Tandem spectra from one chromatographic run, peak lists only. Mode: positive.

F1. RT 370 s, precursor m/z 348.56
332.48:15 317.51:100 313.56:17 288.42:23 257.44:14 199.24:34 180.28:13 173.54:29 127.16:15 115.19:14

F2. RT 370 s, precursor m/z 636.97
636.97:33 636.86:18 235.35:10 173.55:26 173.54:27 147.21:13 133.22:13 103.14:100 89.15:10 87.13:12

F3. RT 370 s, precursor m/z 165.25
165.25:54 147.23:15 137.23:100 123.20:15 119.20:25 109.21:17 95.18:14 93.16:14 91.14:17 67.12:28

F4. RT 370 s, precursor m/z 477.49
477.74:8 477.70:19 477.66:14 477.61:6 477.50:68 278.25:10 277.25:100 169.20:4 150.22:13 97.11:29

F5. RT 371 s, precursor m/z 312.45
312.53:100 312.51:29 312.45:32 295.41:28 294.43:24 280.40:24 277.38:24 197.31:62 186.33:23 163.29:25

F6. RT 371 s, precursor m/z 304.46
304.46:73 183.30:4 182.30:100 150.24:6 119.17:3 108.19:3 105.14:7 82.15:12

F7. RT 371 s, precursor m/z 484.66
484.70:50 467.65:43 467.62:63 449.63:93 449.59:100 435.56:45 431.60:60 431.56:47 403.54:49 389.51:44

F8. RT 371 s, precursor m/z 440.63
440.66:42 440.63:60 440.59:34 423.59:73 423.55:42 405.56:100 405.52:49 387.53:52 377.53:38 359.50:43

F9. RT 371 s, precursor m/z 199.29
167.24:27 149.21:9 139.21:40 121.18:100 111.19:18 97.16:20 93.16:29 83.17:11 55.11:11 55.07:10

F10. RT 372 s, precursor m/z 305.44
305.46:100 183.30:91 182.30:64 151.24:6 150.24:5 108.19:3 106.14:4 105.14:7 83.15:5 82.15:12

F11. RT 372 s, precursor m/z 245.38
245.37:39 245.36:30 213.31:100 195.29:27 185.28:65 177.27:95 159.24:28 149.24:41 131.22:28 95.14:28

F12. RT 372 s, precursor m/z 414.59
414.58:42 397.54:60 379.51:100 365.49:31 361.49:41 351.49:36 347.46:28 333.46:43 319.43:37 301.41:29

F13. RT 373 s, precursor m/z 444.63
444.68:54 427.58:49 409.55:100 395.53:33 391.53:59 381.53:30 377.50:38 363.50:42 349.47:33 331.45:27

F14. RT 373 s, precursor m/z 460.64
460.73:38 460.69:40 425.60:44 425.57:100 407.57:43 407.54:56 397.54:38 393.51:49 379.51:43 365.48:47

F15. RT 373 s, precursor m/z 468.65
468.69:54 468.65:72 451.61:78 433.62:56 433.58:100 419.55:44 415.55:46 405.56:49 387.53:52 373.50:39

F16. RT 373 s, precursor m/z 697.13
697.13:29 681.09:18 680.08:37 221.36:7 177.29:29 133.22:89 131.20:6 90.15:7 89.15:100 87.13:18

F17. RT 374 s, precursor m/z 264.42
264.46:29 264.42:100 264.38:13 232.36:7 232.33:6 150.24:7 119.20:11 115.19:38 73.14:25 55.11:16

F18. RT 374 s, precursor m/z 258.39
258.46:20 258.44:100 258.40:35 241.35:31 226.33:22 195.29:23 184.28:19 146.26:19 113.17:19 86.18:62

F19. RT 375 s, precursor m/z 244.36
213.35:61 213.31:100 197.31:38 185.28:64 177.27:52 159.22:28 149.24:29 113.17:31 107.19:24 95.14:29

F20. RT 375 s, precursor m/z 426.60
426.60:60 409.56:93 408.57:31 391.56:41 391.53:100 377.50:32 373.50:37 363.50:43 345.48:40 331.45:34

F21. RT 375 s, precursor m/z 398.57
398.57:41 398.54:39 381.53:76 381.50:37 363.50:100 363.47:37 345.47:41 335.48:34 317.45:46 303.42:39

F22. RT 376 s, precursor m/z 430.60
430.65:37 413.55:57 395.56:45 395.53:100 377.50:42 367.50:47 363.47:44 349.47:47 335.44:46 317.42:41

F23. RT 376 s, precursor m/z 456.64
441.61:48 423.58:100 423.55:62 405.56:73 395.53:37 391.53:44 377.53:39 373.50:32 363.50:35 345.48:41

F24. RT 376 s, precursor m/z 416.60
401.54:32 383.55:33 383.51:100 369.48:38 365.48:60 355.49:37 351.46:46 337.46:51 323.43:43 305.40:45

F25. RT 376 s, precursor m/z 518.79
518.79:23 518.72:8 501.75:7 483.63:10 451.57:7 173.54:7 161.24:13 147.21:7 117.17:100 103.14:54

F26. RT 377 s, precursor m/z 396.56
396.63:64 396.56:100 379.55:55 379.52:95 378.53:48 364.50:43 361.52:51 361.49:95 333.46:57 273.38:41

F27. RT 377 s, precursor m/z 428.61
428.61:33 411.57:65 411.54:35 393.54:100 393.51:57 379.51:33 375.52:55 361.49:34 347.49:36 315.44:34

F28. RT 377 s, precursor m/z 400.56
400.64:100 383.55:33 383.51:59 365.52:59 365.49:85 351.46:38 347.49:43 337.46:51 319.43:50 305.40:36

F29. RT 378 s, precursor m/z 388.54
388.63:100 388.60:53 371.50:26 353.51:28 353.47:58 335.48:28 335.44:31 325.45:32 307.42:28 293.39:32

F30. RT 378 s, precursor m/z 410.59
410.66:50 410.62:83 410.59:71 410.55:51 393.54:87 375.52:100 357.49:39 347.49:46 329.46:41 315.44:39

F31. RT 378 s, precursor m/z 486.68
453.62:94 453.59:100 439.56:46 435.60:88 435.56:48 421.53:62 407.54:53 403.54:46 393.54:44 393.51:57

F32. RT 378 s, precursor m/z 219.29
219.33:18 219.32:10 219.29:100 173.55:10 162.22:20 137.20:11 109.17:7 83.17:14 63.09:8 55.11:10

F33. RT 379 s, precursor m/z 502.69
469.64:100 469.60:83 451.61:82 437.58:69 423.58:39 423.55:49 419.55:50 409.52:37 391.53:49 173.54:60

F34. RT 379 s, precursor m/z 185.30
167.27:47 149.24:100 131.22:24 125.22:29 121.22:25 109.17:17 107.19:52 93.16:26 81.15:20 79.13:27

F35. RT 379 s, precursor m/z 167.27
167.27:43 149.24:100 131.22:32 121.22:29 109.17:41 107.19:86 105.17:24 93.16:37 81.15:29 79.13:54

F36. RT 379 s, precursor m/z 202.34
185.30:25 167.27:100 149.24:92 131.22:17 125.22:16 121.22:19 109.17:10 107.19:35 93.16:14 79.13:11

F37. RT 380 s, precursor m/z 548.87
548.87:20 548.80:17 548.76:12 531.83:16 531.72:11 173.54:11 161.24:14 133.22:38 117.17:100 89.15:35

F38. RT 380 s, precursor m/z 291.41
291.53:23 291.50:100 291.46:53 291.42:41 291.41:31 246.36:19 240.36:34 231.34:19 231.33:18 203.31:19

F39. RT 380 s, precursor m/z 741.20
741.20:28 725.17:16 724.16:29 221.36:6 177.29:20 173.54:15 134.22:6 133.22:72 89.15:100 87.13:12

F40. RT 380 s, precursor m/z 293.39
293.52:100 293.44:63 276.40:37 275.40:22 248.37:22 233.35:19 215.32:22 187.26:19 173.54:20 173.27:20

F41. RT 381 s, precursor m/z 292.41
292.52:100 292.48:12 292.44:13 292.41:18 274.38:5 260.39:6 260.35:4 246.36:6 232.33:4 228.33:4

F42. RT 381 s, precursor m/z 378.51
378.64:9 378.60:16 378.57:12 378.51:100 360.48:7 348.43:8 346.45:7 330.40:7 220.29:10 158.22:56

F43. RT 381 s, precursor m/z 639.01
638.92:18 586.91:10 585.91:15 191.26:40 173.55:26 173.54:15 147.19:100 145.21:31 95.11:28 77.08:22

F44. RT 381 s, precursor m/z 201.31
201.31:39 137.23:81 137.20:69 119.20:100 109.21:28 109.17:49 95.18:48 93.16:28 91.14:37 81.15:35

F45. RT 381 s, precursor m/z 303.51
303.52:100 303.47:2 303.38:31 288.34:9 243.35:1 230.41:15 229.41:3 215.38:6 214.37:2 182.30:3

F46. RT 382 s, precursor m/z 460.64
460.73:67 460.69:44 425.60:54 425.57:100 411.54:47 407.54:50 397.54:41 393.51:49 379.51:43 365.48:41

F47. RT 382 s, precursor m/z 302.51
302.51:100 302.37:67 288.34:3 287.34:19 286.33:1 259.31:1 230.41:1 229.41:17 214.37:8

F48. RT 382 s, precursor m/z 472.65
455.61:57 437.61:91 437.58:100 419.59:63 419.55:50 409.56:50 405.52:56 391.53:52 377.50:52 359.47:41

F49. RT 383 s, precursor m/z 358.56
358.59:18 358.56:100 341.46:13 323.47:14 323.43:20 305.44:10 295.41:9 263.35:8 148.26:78 86.18:8

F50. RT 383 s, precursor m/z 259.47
259.47:93 259.40:19 210.37:41 200.36:33 168.30:100 114.24:40 114.18:89 86.18:23 60.12:86 55.07:18

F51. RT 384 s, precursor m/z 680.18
680.19:100 663.16:17 662.16:26 548.96:8 435.77:7 322.57:11 228.39:5 209.37:10 173.54:8 114.20:10

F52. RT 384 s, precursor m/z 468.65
468.72:37 468.69:39 468.65:54 451.61:69 433.62:56 433.58:100 415.59:42 415.55:47 405.56:43 387.53:44

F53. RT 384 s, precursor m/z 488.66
473.66:67 455.64:100 455.61:100 437.61:89 437.58:94 423.55:89 405.52:81 395.53:79 377.50:79 173.54:80

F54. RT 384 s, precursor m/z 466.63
466.74:40 466.71:70 466.67:67 449.63:48 449.59:50 431.60:46 431.56:39 323.48:49 180.28:100 120.20:52

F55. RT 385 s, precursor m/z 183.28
137.23:67 123.20:100 119.20:72 114.08:59 109.21:44 109.17:63 95.18:72 95.14:56 91.14:53 67.12:63

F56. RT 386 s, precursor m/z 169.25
169.25:54 141.23:14 137.20:25 127.20:22 123.20:12 109.17:100 95.14:18 91.14:45 81.15:65 79.13:14

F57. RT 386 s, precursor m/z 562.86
562.86:27 545.82:8 173.54:13 161.24:17 133.22:7 118.17:7 117.17:100 103.18:7 103.14:51 87.13:9

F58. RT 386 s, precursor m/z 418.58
418.67:62 418.64:100 418.60:25 383.51:45 369.48:21 365.48:29 351.46:27 337.46:28 323.43:33 305.40:22

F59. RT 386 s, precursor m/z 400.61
400.65:15 400.61:12 383.51:6 365.52:9 365.49:9 351.46:5 347.49:5 341.44:5 161.24:12 117.17:100

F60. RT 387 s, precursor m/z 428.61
428.61:35 411.57:67 411.54:43 393.54:100 393.51:58 379.51:36 375.52:56 361.49:41 347.49:40 333.46:38

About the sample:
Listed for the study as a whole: Synechococcus, environmental samples
Acquired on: Orbitrap ID-X
Preparation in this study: Solid-phase extraction (PPL) of marine DOM and algal extracts; LC-MS/MS on Orbitrap ID-X, positive mode, data-dependent MS2.
This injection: material: marine dissolved organic matter; extract: PPL solid-phase extraction; method: Orbitrap ID-X, positive mode, MS2
Title: DOM Interlab-LCMS 2021 - lab13
Tags: DOM, Interlab study
Accession: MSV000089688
